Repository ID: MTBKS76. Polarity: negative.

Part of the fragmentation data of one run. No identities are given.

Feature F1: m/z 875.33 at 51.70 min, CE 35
ProductMz, Abund
727.84, 100.00
828.82, 77.15
710.05, 24.66
828.21, 8.86
668.08, 8.69
625.78, 6.63
727.17, 6.33

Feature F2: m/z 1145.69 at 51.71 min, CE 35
ProductMz, Abund
1041.46, 100.00
1098.96, 87.74
1081.42, 58.15
1040.82, 57.76
1074.99, 18.16
1125.00, 15.09
1051.79, 14.98
1100.47, 14.77
1031.98, 12.94
834.64, 10.92
856.76, 10.39
961.61, 9.18
755.05, 8.75
1097.19, 8.38

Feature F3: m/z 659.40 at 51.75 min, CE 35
ProductMz, Abund
599.29, 100.00
600.26, 32.20

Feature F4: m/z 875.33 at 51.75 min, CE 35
ProductMz, Abund
727.86, 100.00
828.68, 83.40
710.05, 19.85
668.21, 10.89
625.85, 4.52

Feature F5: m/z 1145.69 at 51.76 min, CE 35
ProductMz, Abund
1041.07, 100.00
1081.50, 21.04
1098.37, 16.08
1099.23, 15.30
1075.51, 6.27
920.43, 5.56
1031.28, 5.00
1097.23, 4.17
992.49, 4.00

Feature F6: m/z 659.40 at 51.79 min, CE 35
ProductMz, Abund
599.31, 100.00
600.31, 36.96

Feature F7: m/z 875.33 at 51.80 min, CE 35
ProductMz, Abund
727.80, 100.00
828.72, 76.22
709.96, 20.09
828.07, 10.61
668.13, 9.31
625.84, 4.33

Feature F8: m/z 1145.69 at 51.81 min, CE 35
ProductMz, Abund
1041.21, 100.00
1098.77, 43.43
1081.47, 38.75
1100.14, 16.30
1097.84, 12.84
1054.45, 7.45
1111.58, 6.19
1014.11, 5.15
997.94, 5.13
982.27, 5.00
1096.53, 4.78
1126.44, 4.47

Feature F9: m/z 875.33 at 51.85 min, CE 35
ProductMz, Abund
727.87, 100.00
828.70, 91.89
710.01, 22.13
668.05, 8.48
625.74, 4.90

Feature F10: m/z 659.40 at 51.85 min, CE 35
ProductMz, Abund
599.31, 100.00
600.32, 37.08

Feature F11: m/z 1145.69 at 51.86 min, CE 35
ProductMz, Abund
1041.12, 100.00
1098.64, 36.38
1097.23, 9.56
857.22, 6.38
1099.31, 6.17
977.23, 5.90
1081.58, 5.41
1079.14, 5.37
1101.36, 5.25
836.35, 4.88
746.51, 4.55
1117.69, 4.12

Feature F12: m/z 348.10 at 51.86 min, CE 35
ProductMz, Abund
303.98, 100.00
206.95, 94.82
290.92, 36.25
305.06, 5.72

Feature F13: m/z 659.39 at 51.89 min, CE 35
ProductMz, Abund
599.32, 100.00
600.33, 32.47

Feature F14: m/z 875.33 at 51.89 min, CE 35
ProductMz, Abund
727.79, 100.00
828.71, 64.21
709.97, 24.45
828.07, 13.73
668.02, 9.22

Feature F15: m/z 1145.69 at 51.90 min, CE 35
ProductMz, Abund
1041.34, 100.00
1098.62, 48.34
1097.65, 15.55
1099.49, 12.24
1125.44, 11.22
923.25, 9.50
1081.48, 8.55
965.22, 8.33
1121.25, 7.66
1100.83, 7.07
1120.42, 6.08
1040.70, 5.73
870.07, 5.07

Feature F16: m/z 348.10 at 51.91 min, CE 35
ProductMz, Abund
304.02, 100.00
206.94, 99.37
290.85, 36.01
305.04, 6.81
208.08, 4.50
278.91, 4.02

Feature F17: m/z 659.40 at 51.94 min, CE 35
ProductMz, Abund
599.28, 100.00
600.38, 33.13

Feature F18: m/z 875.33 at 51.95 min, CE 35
ProductMz, Abund
727.85, 100.00
828.70, 85.50
709.97, 18.63
668.20, 9.99

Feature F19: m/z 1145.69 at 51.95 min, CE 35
ProductMz, Abund
1041.14, 100.00
1098.92, 43.04
1081.43, 16.59
1097.82, 12.76
1121.30, 6.24
922.81, 5.06
1051.77, 5.03
698.72, 4.86
1099.75, 4.36
1041.78, 4.24

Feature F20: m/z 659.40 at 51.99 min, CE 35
ProductMz, Abund
599.29, 100.00
600.30, 34.79

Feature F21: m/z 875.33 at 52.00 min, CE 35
ProductMz, Abund
727.83, 100.00
828.86, 76.81
710.01, 24.12
668.18, 8.81
828.11, 7.86
625.91, 4.19

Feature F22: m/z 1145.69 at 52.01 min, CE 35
ProductMz, Abund
1041.34, 100.00
1098.82, 27.27
1081.12, 7.18
1143.52, 6.60
867.57, 6.19
1078.24, 5.86
1097.79, 5.79
1081.73, 5.36
1099.86, 5.32
1052.22, 5.20
702.63, 4.48
1101.38, 4.38
1079.83, 4.37
431.47, 4.33

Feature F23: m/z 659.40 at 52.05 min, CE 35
ProductMz, Abund
599.32, 100.00
600.36, 36.38

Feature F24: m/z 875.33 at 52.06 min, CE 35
ProductMz, Abund
727.79, 100.00
828.62, 79.25
710.07, 23.47
668.16, 7.42
625.90, 4.39

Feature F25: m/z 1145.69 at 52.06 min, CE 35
ProductMz, Abund
1041.19, 100.00
1081.27, 73.83
1099.19, 45.39
1098.59, 34.96
1124.15, 13.33
857.11, 12.49
1118.63, 11.15
1100.09, 11.03
924.81, 9.77
1097.38, 8.71
1100.95, 6.65
941.03, 5.87
479.02, 5.63
923.13, 5.63

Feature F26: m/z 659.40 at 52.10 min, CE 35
ProductMz, Abund
599.31, 100.00
600.35, 36.25

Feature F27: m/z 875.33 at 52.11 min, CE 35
ProductMz, Abund
727.87, 100.00
828.76, 79.35
710.14, 21.52
668.10, 10.21
828.03, 10.19
625.70, 6.56
709.53, 5.49

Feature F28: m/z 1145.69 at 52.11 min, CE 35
ProductMz, Abund
1041.23, 100.00
1098.61, 31.08
857.39, 22.13
1081.42, 16.94
1040.52, 13.33
1104.52, 9.38
859.74, 8.63
1099.48, 7.50
925.86, 7.27
1075.39, 7.13
1076.05, 6.27
1043.75, 6.20
1108.06, 5.51
1097.36, 5.50

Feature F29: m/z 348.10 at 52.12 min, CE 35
ProductMz, Abund
303.99, 100.00
206.96, 95.02
290.85, 35.08
305.09, 7.22

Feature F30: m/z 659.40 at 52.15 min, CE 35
ProductMz, Abund
599.24, 100.00
600.27, 35.55
